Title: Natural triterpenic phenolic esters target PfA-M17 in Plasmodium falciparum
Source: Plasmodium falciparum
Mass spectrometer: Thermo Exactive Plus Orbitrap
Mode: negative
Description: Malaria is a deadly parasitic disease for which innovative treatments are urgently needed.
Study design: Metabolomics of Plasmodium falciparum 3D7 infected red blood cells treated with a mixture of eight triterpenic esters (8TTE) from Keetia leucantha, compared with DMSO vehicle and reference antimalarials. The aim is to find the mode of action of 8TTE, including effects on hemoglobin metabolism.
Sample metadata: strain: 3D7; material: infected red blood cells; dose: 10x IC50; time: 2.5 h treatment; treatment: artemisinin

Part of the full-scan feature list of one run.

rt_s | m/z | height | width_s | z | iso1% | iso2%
1165 | 682.461 | 4.7e5 | 5 | - | - | -
1165 | 649.550 | 3.5e5 | 3 | - | - | -
1165 | 313.212 | 3.5e6 | 10 | 1 | 19 | -
1165 | 357.274 | 3.3e6 | 6 | 1 | 21 | -
1165 | 373.232 | 2.1e6 | 12 | 1 | 20 | -
1165 | 473.282 | 1.1e6 | 6 | - | - | -
1165 | 607.503 | 8.9e5 | 5 | - | - | -
1165 | 665.519 | 8.9e5 | 3 | - | - | -
1165 | 705.550 | 8.1e5 | 4 | 1 | 45 | -
1165 | 543.222 | 7.6e5 | 4 | - | - | -
1165 | 402.338 | 7.2e5 | 4 | - | - | -
1165 | 690.503 | 6.6e5 | 4 | - | - | -
1165 | 720.513 | 5.8e5 | 4 | 1 | 57 | -
1165 | 472.286 | 5.6e5 | 6 | - | - | -
1165 | 269.222 | 5.3e5 | 13 | - | - | -
1165 | 429.275 | 5.1e5 | 4 | - | - | -
1165 | 739.556 | 4.8e5 | 5 | - | - | -
1165 | 640.524 | 4.7e5 | 3 | - | - | -
1165 | 681.477 | 4.7e5 | 5 | - | - | -
1165 | 353.251 | 3.9e5 | 4 | - | - | -
1165 | 519.450 | 3.8e5 | 3 | - | - | -
1165 | 684.477 | 3.7e5 | 5 | - | - | -
1165 | 443.347 | 3.5e5 | 6 | - | - | -
1166 | 356.206 | 2.7e6 | 6 | 1 | 21 | -
1166 | 716.482 | 1.5e6 | 4 | 1 | 42 | -
1166 | 527.477 | 1.4e6 | 4 | 1 | 30 | -
1166 | 579.471 | 9.5e5 | 4 | - | - | -
1166 | 681.514 | 7.5e5 | 5 | 1 | 47 | -
1166 | 553.420 | 7.0e5 | 4 | - | - | -
1166 | 678.466 | 5.9e5 | 5 | - | - | -
1166 | 648.456 | 5.9e5 | 16 | - | - | -
1166 | 664.451 | 5.3e5 | 7 | - | - | -
1166 | 366.300 | 5.3e5 | 4 | - | - | -
1166 | 550.420 | 4.9e5 | 4 | - | - | -
1166 | 723.524 | 4.6e5 | 5 | - | - | -
1166 | 278.211 | 4.0e5 | 8 | - | - | -
1166 | 403.235 | 4.0e5 | 4 | - | - | -
1166 | 597.519 | 3.9e5 | 4 | - | - | -
1167 | 634.477 | 1.1e6 | 11 | 1 | 40 | -
1167 | 495.342 | 5.5e5 | 5 | - | - | -
1167 | 582.409 | 4.1e5 | 6 | - | - | -
1167 | 707.529 | 3.7e5 | 4 | - | - | -
1167 | 551.404 | 2.8e6 | 5 | 1 | 32 | -
1167 | 568.430 | 2.8e6 | 5 | 1 | 32 | -
1167 | 320.222 | 2.6e6 | 6 | 1 | 21 | -
1167 | 408.237 | 2.1e6 | 5 | 1 | 30 | -
1167 | 593.524 | 1.9e6 | 4 | 1 | 44 | -
1167 | 535.409 | 1.5e6 | 4 | 1 | 33 | -
1167 | 469.362 | 1.4e6 | 4 | 1 | 31 | -
1167 | 311.204 | 1.3e6 | 6 | - | - | -
1167 | 625.513 | 1.2e6 | 7 | 1 | 38 | -
1167 | 617.414 | 8.4e5 | 3 | - | - | -
1167 | 662.581 | 7.0e5 | 6 | - | - | -
1167 | 549.389 | 6.0e5 | 5 | - | - | -
1167 | 330.207 | 5.8e5 | 4 | - | - | -
1167 | 336.289 | 5.3e5 | 4 | - | - | -
1167 | 591.435 | 4.7e5 | 5 | - | - | -
1167 | 622.477 | 3.7e5 | 6 | - | - | -
1168 | 567.399 | 1.9e6 | 4 | 1 | 32 | -
1168 | 703.535 | 1.7e6 | 3 | 1 | 40 | -
1168 | 691.497 | 7.5e5 | 6 | - | - | -
1168 | 374.214 | 7.0e5 | 6 | - | - | -
1168 | 569.415 | 6.8e5 | 7 | - | - | -
1168 | 620.461 | 5.0e5 | 6 | - | - | -
1168 | 612.419 | 4.1e5 | 6 | - | - | -
1168 | 565.383 | 3.9e5 | 4 | - | - | -
1168 | 634.440 | 3.6e5 | 4 | - | - | -
1168 | 654.467 | 3.5e5 | 6 | - | - | -
1168 | 325.201 | 3.3e6 | 10 | 1 | 17 | -
1168 | 265.191 | 2.1e6 | 7 | 1 | 18 | -
1168 | 604.467 | 1.5e6 | 4 | 1 | 38 | -
1168 | 293.186 | 1.5e6 | 6 | - | - | -
1168 | 565.420 | 1.0e6 | 6 | - | - | -
1168 | 357.227 | 1.0e6 | 13 | - | - | -
1168 | 499.373 | 8.9e5 | 4 | - | - | -
1168 | 566.415 | 6.6e5 | 9 | - | - | -
1168 | 737.541 | 5.5e5 | 2 | - | - | -
1168 | 413.336 | 5.2e5 | 12 | - | - | -
1168 | 557.414 | 3.7e5 | 4 | - | - | -
1169 | 290.196 | 2.1e6 | 21 | 1 | 17 | -
1169 | 360.219 | 1.8e6 | 4 | - | - | -
1169 | 581.415 | 1.8e6 | 5 | 1 | 27 | -
1169 | 384.274 | 9.8e5 | 5 | - | - | -
1169 | 638.473 | 8.9e5 | 5 | 1 | 39 | -
1169 | 404.225 | 7.3e5 | 4 | - | - | -
1169 | 263.128 | 4.4e5 | 4 | - | - | -
1169 | 359.210 | 3.9e5 | 3 | - | - | -
1169 | 471.378 | 3.8e5 | 10 | - | - | -
1169 | 384.257 | 2.0e6 | 6 | - | - | -
1169 | 263.212 | 9.7e5 | 4 | - | - | -
1169 | 355.295 | 8.4e5 | 17 | - | - | -
1169 | 262.180 | 8.1e5 | 11 | - | - | -
1169 | 622.440 | 7.7e5 | 5 | - | - | -
1169 | 620.424 | 7.6e5 | 4 | - | - | -
1169 | 452.384 | 6.6e5 | 6 | - | - | -
1169 | 527.368 | 4.3e5 | 8 | - | - | -
1169 | 301.248 | 4.3e5 | 7 | - | - | -
1169 | 277.191 | 4.3e5 | 65 | - | - | -
1169 | 618.445 | 4.3e5 | 4 | - | - | -
1169 | 320.185 | 3.5e5 | 8 | - | - | -
1170 | 323.233 | 3.3e6 | 5 | 1 | 19 | -
1170 | 636.529 | 2.7e6 | 6 | 1 | 39 | -
1170 | 280.178 | 1.8e6 | 4 | 1 | 16 | -
1170 | 592.430 | 1.4e6 | 5 | 1 | 33 | -
1170 | 702.503 | 4.7e5 | 5 | - | - | -
1170 | 341.316 | 4.6e5 | 6 | - | - | -
1170 | 275.128 | 4.4e5 | 3 | - | - | -
1170 | 594.409 | 4.2e5 | 12 | - | - | -
1170 | 630.446 | 4.0e5 | 4 | - | - | -
1170 | 564.399 | 3.5e5 | 6 | - | - | -
1170 | 279.159 | 3.8e6 | 4 | 1 | 17 | -
1170 | 536.368 | 3.2e6 | 5 | 1 | 33 | -
1170 | 609.456 | 2.7e6 | 5 | 1 | 37 | -
1170 | 294.206 | 2.5e6 | 6 | 1 | 18 | -
1170 | 409.269 | 2.2e6 | 6 | 1 | 25 | -
1170 | 349.248 | 1.8e6 | 10 | 1 | 23 | -
1170 | 633.446 | 1.5e6 | 4 | 1 | 28 | -
1170 | 603.435 | 1.5e6 | 4 | 1 | 38 | -
1170 | 306.206 | 1.2e6 | 12 | - | - | -
1170 | 354.263 | 9.6e5 | 8 | - | - | -
1170 | 265.180 | 7.7e5 | 7 | - | - | -
1170 | 295.238 | 7.1e5 | 7 | - | - | -
1170 | 589.383 | 6.3e5 | 3 | - | - | -
1170 | 606.410 | 6.1e5 | 4 | - | - | -
1170 | 483.305 | 5.7e5 | 4 | - | - | -
1170 | 469.326 | 5.4e5 | 5 | - | - | -
1170 | 372.211 | 5.3e5 | 6 | - | - | -
1170 | 552.399 | 5.3e5 | 6 | - | - | -
1170 | 619.441 | 5.3e5 | 2 | - | - | -
1170 | 356.262 | 5.2e5 | 8 | - | - | -
1170 | 427.243 | 4.2e5 | 4 | - | - | -
1170 | 310.237 | 4.1e5 | 10 | - | - | -
1170 | 636.420 | 4.1e5 | 5 | - | - | -
1170 | 550.384 | 3.9e5 | 4 | - | - | -
1170 | 368.290 | 3.8e5 | 4 | - | - | -
1171 | 286.201 | 3.8e6 | 10 | 1 | 17 | -
1171 | 435.284 | 3.5e6 | 6 | 1 | 25 | -
1171 | 588.399 | 6.7e5 | 4 | - | - | -
1171 | 279.178 | 5.2e5 | 5 | - | - | -
1171 | 745.509 | 4.0e5 | 3 | - | - | -
1171 | 258.170 | 4.0e5 | 10 | - | - | -
1172 | 316.227 | 2.0e6 | 5 | 1 | 25 | -
1172 | 590.415 | 1.7e6 | 4 | 1 | 37 | -
1172 | 422.289 | 1.2e6 | 5 | 1 | 31 | -
1172 | 370.214 | 1.2e6 | 6 | 1 | 34 | -
1172 | 644.462 | 9.3e5 | 4 | - | - | -
1173 | 332.222 | 2.0e6 | 6 | 1 | 22 | -
1173 | 661.550 | 1.6e6 | 6 | 1 | 44 | -
1173 | 561.388 | 8.1e5 | 8 | 1 | 34 | -
1173 | 615.435 | 8.0e5 | 4 | - | - | -
1173 | 386.209 | 7.1e5 | 4 | - | - | -
1173 | 342.208 | 4.6e5 | 4 | - | - | -
1173 | 367.223 | 4.3e5 | 11 | - | - | -
1173 | 747.561 | 4.3e5 | 3 | - | - | -
1173 | 525.352 | 3.6e5 | 10 | - | - | -
1173 | 441.404 | 1.5e6 | 5 | 1 | 25 | -
1173 | 410.253 | 1.2e6 | 11 | 1 | 25 | -
1173 | 322.237 | 1.1e6 | 8 | 1 | 21 | -
1173 | 413.264 | 9.2e5 | 17 | - | - | -
1173 | 465.295 | 4.6e5 | 10 | - | - | -
1173 | 364.259 | 4.5e5 | 11 | - | - | -
1173 | 631.430 | 4.3e5 | 7 | - | - | -
1173 | 433.269 | 4.0e5 | 9 | - | - | -
1173 | 494.394 | 3.8e5 | 4 | - | - | -
1173 | 577.383 | 3.7e5 | 4 | - | - | -
1173 | 388.269 | 3.5e5 | 5 | - | - | -
1174 | 318.227 | 1.9e6 | 13 | 1 | 17 | -
1174 | 316.248 | 1.4e6 | 5 | 1 | 22 | -
1174 | 258.206 | 5.9e5 | 6 | - | - | -
1174 | 677.544 | 4.2e5 | 3 | - | - | -
1174 | 374.253 | 3.5e5 | 8 | - | - | -
1174 | 346.222 | 2.8e6 | 5 | 1 | 19 | -
1174 | 325.248 | 1.9e6 | 7 | 1 | 19 | -
1174 | 347.232 | 1.1e6 | 11 | - | - | -
1174 | 305.207 | 5.7e5 | 4 | - | - | -
1174 | 256.227 | 4.6e5 | 6 | - | - | -
1174 | 281.186 | 3.6e5 | 11 | - | - | -
1175 | 329.243 | 3.8e6 | 6 | 1 | 19 | -
1175 | 340.248 | 1.4e6 | 6 | - | - | -
1175 | 343.223 | 7.3e5 | 4 | - | - | -
1175 | 416.300 | 3.5e5 | 4 | - | - | -
1175 | 580.430 | 8.2e5 | 13 | - | - | -
1175 | 542.477 | 7.0e5 | 6 | - | - | -
1175 | 497.357 | 6.3e5 | 7 | - | - | -
1175 | 281.175 | 4.8e5 | 8 | - | - | -
1175 | 429.331 | 4.0e5 | 4 | - | - | -
1176 | 371.253 | 2.4e6 | 26 | 1 | 23 | -
1176 | 369.310 | 2.2e6 | 8 | 1 | 26 | -
1176 | 389.243 | 1.7e6 | 5 | 1 | 27 | -
1176 | 403.258 | 1.5e6 | 7 | 1 | 28 | -
1176 | 341.196 | 1.3e6 | 6 | - | - | -
1176 | 373.221 | 1.1e6 | 4 | - | - | -
1176 | 392.243 | 1.1e6 | 8 | - | - | -
1176 | 575.404 | 1.1e6 | 4 | - | - | -
1176 | 335.209 | 1.0e6 | 23 | - | - | -
1176 | 306.183 | 8.1e5 | 6 | - | - | -
1176 | 431.310 | 7.4e5 | 17 | - | - | -
1176 | 629.451 | 6.3e5 | 4 | - | - | -
1176 | 387.248 | 5.8e5 | 13 | - | - | -
1176 | 438.320 | 5.5e5 | 3 | - | - | -
